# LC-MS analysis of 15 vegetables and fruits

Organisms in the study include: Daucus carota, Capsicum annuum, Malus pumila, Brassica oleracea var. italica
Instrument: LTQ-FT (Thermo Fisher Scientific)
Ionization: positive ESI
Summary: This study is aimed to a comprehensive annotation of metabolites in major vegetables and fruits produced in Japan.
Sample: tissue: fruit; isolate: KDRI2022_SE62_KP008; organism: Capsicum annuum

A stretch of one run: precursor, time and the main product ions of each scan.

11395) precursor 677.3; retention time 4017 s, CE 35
# abundant (over 33%)
641.3	659.2
# less abundant (8 to 33%)
393.3	411.3	487.3	497.2	515.2	537.2	555.4	573.4	623.3
# low abundance (up to 8%)
299.8	365.2	375.3	453.2	471.1	519.4	633.5

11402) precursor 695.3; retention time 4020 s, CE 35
# abundant (over 33%)
445.3	515.2	533.2	659.2	677.3	678.2
# less abundant (8 to 33%)
255.2	285.3	429.3	447.3	489.3	497.3	534.3	537.3	555.3	641.3	642.4	660.3

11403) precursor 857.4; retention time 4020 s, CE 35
# abundant (over 33%)
695.1
# less abundant (8 to 33%)
659.4	677.3
# low abundance (up to 8%)
309.1	318.2	323.4	350.2	445.5	447.2	471.4	533.3	543.4	641.2	643.3	650.4	667.2	785.1	838.5

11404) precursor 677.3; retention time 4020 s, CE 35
# abundant (over 33%)
641.2	659.2
# less abundant (8 to 33%)
318.5	375.3	393.1	411.3	487.2	497.1	515.4	537.3	555.3	573.2	623.4
# low abundance (up to 8%)
347.2	453.3	501.3	513.4	519.2

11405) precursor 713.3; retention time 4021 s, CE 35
# abundant (over 33%)
695.1
# less abundant (8 to 33%)
445.2	447.2	659.3	677.1
# low abundance (up to 8%)
285.3	318.1	383.1	411.3	464.9	489.2	531.2	613.6	615.3

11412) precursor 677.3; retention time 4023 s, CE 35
# abundant (over 33%)
515.2	641.2	659.4
# less abundant (8 to 33%)
318.3	375.3	393.3	411.2	487.1	497.3	537.3	555.4	573.2	623.3
# low abundance (up to 8%)
471.3	501.2	519.4	533.3	615.3

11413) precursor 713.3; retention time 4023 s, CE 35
# abundant (over 33%)
695.3
# less abundant (8 to 33%)
303.3	318.2	447.3	659.2	677.3	694.6
# low abundance (up to 8%)
256.9	265.3	305.3	393.2	509.3	676.7	696.3

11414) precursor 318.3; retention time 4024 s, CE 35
# abundant (over 33%)
283.3	301.3
# less abundant (8 to 33%)
300.5
# low abundance (up to 8%)
282.4

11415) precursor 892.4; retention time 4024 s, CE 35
# abundant (over 33%)
342.3	392.5	393.9	479.0	557.6	565.4	712.7	715.4	733.5
# less abundant (8 to 33%)
318.7	357.1	443.6	566.5	567.2	659.1	875.5

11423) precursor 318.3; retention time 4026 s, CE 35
# abundant (over 33%)
283.3	301.2
# low abundance (up to 8%)
282.2

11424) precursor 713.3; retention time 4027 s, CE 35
# abundant (over 33%)
677.3	695.1
# less abundant (8 to 33%)
285.0	303.4	318.3	411.1	446.8	447.4	659.3
# low abundance (up to 8%)
283.1	300.7	319.3	323.1	497.3	537.3	550.9	667.1	680.3

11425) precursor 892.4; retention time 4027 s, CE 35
# abundant (over 33%)
534.2	571.2	696.2	699.4	713.5	843.5	857.5
# less abundant (8 to 33%)
283.5	321.2	367.1	567.5	641.3	673.6	822.4	835.8	849.1	874.6

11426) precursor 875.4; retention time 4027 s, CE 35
# abundant (over 33%)
318.4	487.1	857.2
# less abundant (8 to 33%)
319.3	575.3	585.7	673.2	675.8	758.3	776.3
# low abundance (up to 8%)
300.6	347.1	386.1	447.3	623.6	695.4	712.6	821.5

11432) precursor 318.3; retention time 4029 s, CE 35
# abundant (over 33%)
283.4	301.3
# less abundant (8 to 33%)
300.4
# low abundance (up to 8%)
282.4

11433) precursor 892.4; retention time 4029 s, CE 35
# abundant (over 33%)
279.5	318.3	539.4	555.2	566.0	570.1	660.6	731.0	731.8	755.8	804.5	874.5
# less abundant (8 to 33%)
282.3	319.4	431.6	468.6	819.7	875.1

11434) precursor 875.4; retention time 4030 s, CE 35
# abundant (over 33%)
318.4	695.4	844.7	857.3
# less abundant (8 to 33%)
301.3	319.5	393.4	413.2	421.9	447.3	483.1	489.2	567.7	669.5	713.6	729.0	754.9	817.6

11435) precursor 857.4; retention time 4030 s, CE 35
# abundant (over 33%)
318.3	660.1	696.1	840.4
# less abundant (8 to 33%)
257.5	354.4	416.2	429.5	489.1	506.3	544.5	593.4	635.3	664.9	714.6	738.4	814.1	822.8

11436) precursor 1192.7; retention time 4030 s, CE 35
# abundant (over 33%)
838.3	1012.8	1088.0
# less abundant (8 to 33%)
429.4	913.1

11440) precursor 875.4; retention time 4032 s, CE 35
# abundant (over 33%)
318.3	329.0	551.3	713.4	802.9	857.1
# less abundant (8 to 33%)
438.4	447.4	477.2	483.5	511.3	512.4	522.7	605.4	625.3	643.1	679.5	817.2

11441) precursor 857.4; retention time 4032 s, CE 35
# abundant (over 33%)
535.2	660.5	678.4	695.4	696.4	839.6
# less abundant (8 to 33%)
298.6	299.3	318.4	447.6	498.3	532.5	538.3	659.3	769.2	784.6	798.7	840.6

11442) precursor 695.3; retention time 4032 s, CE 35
# abundant (over 33%)
534.6	535.5	661.4	678.3	679.2
# less abundant (8 to 33%)
263.4	277.1	303.3	309.4	318.5	427.2	446.5	447.1	515.4	521.0	526.2	643.0	673.9

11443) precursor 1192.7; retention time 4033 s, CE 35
# abundant (over 33%)
488.6	702.7	1015.4	1175.2

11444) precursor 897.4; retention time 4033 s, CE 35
# abundant (over 33%)
853.4

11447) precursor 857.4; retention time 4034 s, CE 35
# abundant (over 33%)
694.3	695.3	696.5	839.9	840.6
# less abundant (8 to 33%)
317.9	538.4	613.0	659.8	678.3	781.0	842.3	857.7
# low abundance (up to 8%)
403.2	498.3	623.9	641.1	780.1

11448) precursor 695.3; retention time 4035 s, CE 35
# abundant (over 33%)
318.3	539.2	643.0	661.3	679.3
# less abundant (8 to 33%)
230.0	267.1	280.2	309.5	319.2	419.1	446.2	447.2	497.1	505.4	538.5	660.1	678.7

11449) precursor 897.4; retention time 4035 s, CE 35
# abundant (over 33%)
853.4

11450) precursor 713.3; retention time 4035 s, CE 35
# abundant (over 33%)
660.4	695.7	696.5
# less abundant (8 to 33%)
253.2	316.1	356.1	455.4	469.1	520.8	552.7	669.7	677.7	681.3
# low abundance (up to 8%)
429.2	448.5	523.7	579.5	627.2

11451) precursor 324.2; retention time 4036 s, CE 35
# abundant (over 33%)
268.1

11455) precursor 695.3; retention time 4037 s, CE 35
# abundant (over 33%)
659.3	677.3
# less abundant (8 to 33%)
257.1	283.1	285.2	393.3	445.4	489.2	515.2	533.2	537.1	555.3	623.3	641.3
# low abundance (up to 8%)
391.3	411.3	513.4	519.4

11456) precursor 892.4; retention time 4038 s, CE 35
# abundant (over 33%)
313.3	378.3	423.0	571.1	582.5	603.4	734.2	857.5	858.4	873.9	875.1
# less abundant (8 to 33%)
379.0	399.4	440.3	552.1	817.5	821.6	848.6

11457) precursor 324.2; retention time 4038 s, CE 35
# abundant (over 33%)
268.1

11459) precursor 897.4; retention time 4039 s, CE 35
# abundant (over 33%)
853.4

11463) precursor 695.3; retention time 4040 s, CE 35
# abundant (over 33%)
659.2	677.2
# less abundant (8 to 33%)
257.1	283.2	285.1	325.3	393.4	399.4	445.1	447.3	505.0	513.2	515.3	533.2	555.4	641.2
# low abundance (up to 8%)
489.5	531.3

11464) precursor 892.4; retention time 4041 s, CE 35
# abundant (over 33%)
318.3	523.4	693.5	830.9	846.1	874.2
# less abundant (8 to 33%)
348.1	563.9	567.1	730.4	759.6	778.6	787.3	822.8	873.2	875.0

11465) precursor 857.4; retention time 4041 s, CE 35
# abundant (over 33%)
411.2	474.5	677.3	839.4
# less abundant (8 to 33%)
316.1	317.2	451.3	471.1	511.1	533.2	563.3	585.5	694.5	795.5	812.3	820.7	821.7	822.6

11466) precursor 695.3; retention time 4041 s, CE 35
# abundant (over 33%)
534.3	660.2	677.9
# less abundant (8 to 33%)
257.1	268.1	318.3	363.4	364.3	409.3	417.4	430.3	498.3	505.5	533.1	555.8	556.4	642.3	650.2

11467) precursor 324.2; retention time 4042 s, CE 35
# abundant (over 33%)
268.1

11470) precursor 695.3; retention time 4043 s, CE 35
# abundant (over 33%)
659.2	677.3
# less abundant (8 to 33%)
284.9	318.4	375.3	445.3	447.4	515.2	533.1	623.0	641.0
# low abundance (up to 8%)
253.3	255.2	411.1	487.5	489.3	509.3	537.1

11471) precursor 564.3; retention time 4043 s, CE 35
# abundant (over 33%)
324.9	409.2	461.1	489.2	517.9	546.2	547.2
# less abundant (8 to 33%)
205.0	276.4	281.3	309.4	313.0	448.0	478.6	482.4	504.5	529.1	549.9

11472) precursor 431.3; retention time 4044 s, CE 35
# abundant (over 33%)
395.4	413.2
# less abundant (8 to 33%)
173.1	189.1	229.1	257.1	267.2	283.2	285.2	295.1	369.1	377.5	385.3
# low abundance (up to 8%)
255.0	265.2	281.2	357.2	394.7

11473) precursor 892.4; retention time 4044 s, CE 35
# abundant (over 33%)
316.1	421.3	549.3	553.4	669.6	712.9	765.8	829.3	872.3
# less abundant (8 to 33%)
318.2	361.5	501.2	568.5	581.0	698.2	747.8	830.8	873.7

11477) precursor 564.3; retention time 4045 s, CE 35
# abundant (over 33%)
325.1	465.9	536.7	546.2	547.3
# less abundant (8 to 33%)
210.8	227.1	299.3	309.3	310.3	314.0	377.1	400.0	505.3	507.1	520.2	526.1	528.7

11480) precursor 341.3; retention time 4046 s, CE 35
# abundant (over 33%)
325.2
# low abundance (up to 8%)
307.1

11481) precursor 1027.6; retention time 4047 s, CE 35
# abundant (over 33%)
505.4	576.2	595.6	983.8	1000.7
# less abundant (8 to 33%)
718.9	793.4	847.6	864.4	865.3	994.0

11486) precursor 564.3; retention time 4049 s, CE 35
# abundant (over 33%)
546.3	547.3
# less abundant (8 to 33%)
171.2	196.9	219.1	309.4	324.9	341.4	370.8	387.9	446.3	447.1	456.4	460.4	473.8	500.0	511.2	564.2

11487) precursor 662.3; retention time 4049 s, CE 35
# abundant (over 33%)
248.8	411.1	619.2
# less abundant (8 to 33%)
217.1	398.3	408.0	458.3	482.8	501.3	543.4	584.4	588.0	600.3	604.3	612.9	626.2	630.3	643.8

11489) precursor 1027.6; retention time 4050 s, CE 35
# abundant (over 33%)
321.5	370.3	652.9	719.5	721.5	849.5	878.9	965.8	971.2	973.6	991.7	1006.1
# less abundant (8 to 33%)
865.5

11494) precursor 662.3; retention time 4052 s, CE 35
# abundant (over 33%)
249.0	410.8	644.2
# less abundant (8 to 33%)
217.2	230.8	375.0	392.8	404.1	427.1	482.0	491.4	499.2	599.6	616.0	623.9	625.9	627.3	633.2

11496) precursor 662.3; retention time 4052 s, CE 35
# abundant (over 33%)
483.0	619.1	645.1
# less abundant (8 to 33%)
217.2	218.2	248.9	250.1	268.0	291.4	393.2	393.9	478.3	491.5	573.0	583.4	598.5	605.1	627.2

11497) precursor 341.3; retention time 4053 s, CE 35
# abundant (over 33%)
325.2

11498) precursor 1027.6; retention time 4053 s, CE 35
# abundant (over 33%)
555.6	701.3	717.2	991.3
# less abundant (8 to 33%)
397.7	637.1	665.9	777.6	803.7	804.3	820.7	847.6	865.0

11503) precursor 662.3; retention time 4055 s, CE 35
# abundant (over 33%)
217.2	231.2	248.8	392.8	411.0
# less abundant (8 to 33%)
230.6	233.2	357.1	372.1	443.3	446.1	482.1	572.0	622.8	634.6	643.3	644.1
# low abundance (up to 8%)
403.1

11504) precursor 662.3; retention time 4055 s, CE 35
# abundant (over 33%)
423.0	483.2	645.6
# less abundant (8 to 33%)
217.1	249.0	250.0	319.1	393.9	413.1	482.3	500.5	544.4	551.5	600.7	607.6	619.3	627.2	646.4

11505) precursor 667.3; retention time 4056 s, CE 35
# abundant (over 33%)
451.1
# less abundant (8 to 33%)
407.2	623.3
# low abundance (up to 8%)
449.1

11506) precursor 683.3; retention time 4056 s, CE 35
# abundant (over 33%)
467.1	639.3
# less abundant (8 to 33%)
465.2	597.1

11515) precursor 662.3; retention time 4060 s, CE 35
# abundant (over 33%)
217.3	249.0	483.0
# less abundant (8 to 33%)
230.9	249.8	258.8	392.9	411.0	423.0	465.5	466.4	644.8
# low abundance (up to 8%)
374.8	394.0	427.3	434.8	627.3	645.5

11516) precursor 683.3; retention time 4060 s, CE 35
# abundant (over 33%)
467.1	639.3
# less abundant (8 to 33%)
465.1
# low abundance (up to 8%)
423.1	597.3

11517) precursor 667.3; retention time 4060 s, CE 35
# abundant (over 33%)
451.2
# less abundant (8 to 33%)
407.1	623.4
# low abundance (up to 8%)
347.2	449.2

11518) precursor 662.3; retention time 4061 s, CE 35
# abundant (over 33%)
248.9	393.4	484.1
# less abundant (8 to 33%)
217.3	219.2	230.9	269.0	410.9	466.9	502.1	512.2	553.3	558.3	586.6	608.5	620.4	645.6	646.5

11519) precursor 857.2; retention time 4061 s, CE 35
# abundant (over 33%)
330.3	374.1	505.1	562.4	615.3	635.6	640.9	694.9	813.5	838.9
# less abundant (8 to 33%)
269.0	469.3	621.3	637.2	684.2	795.3	798.6	857.5
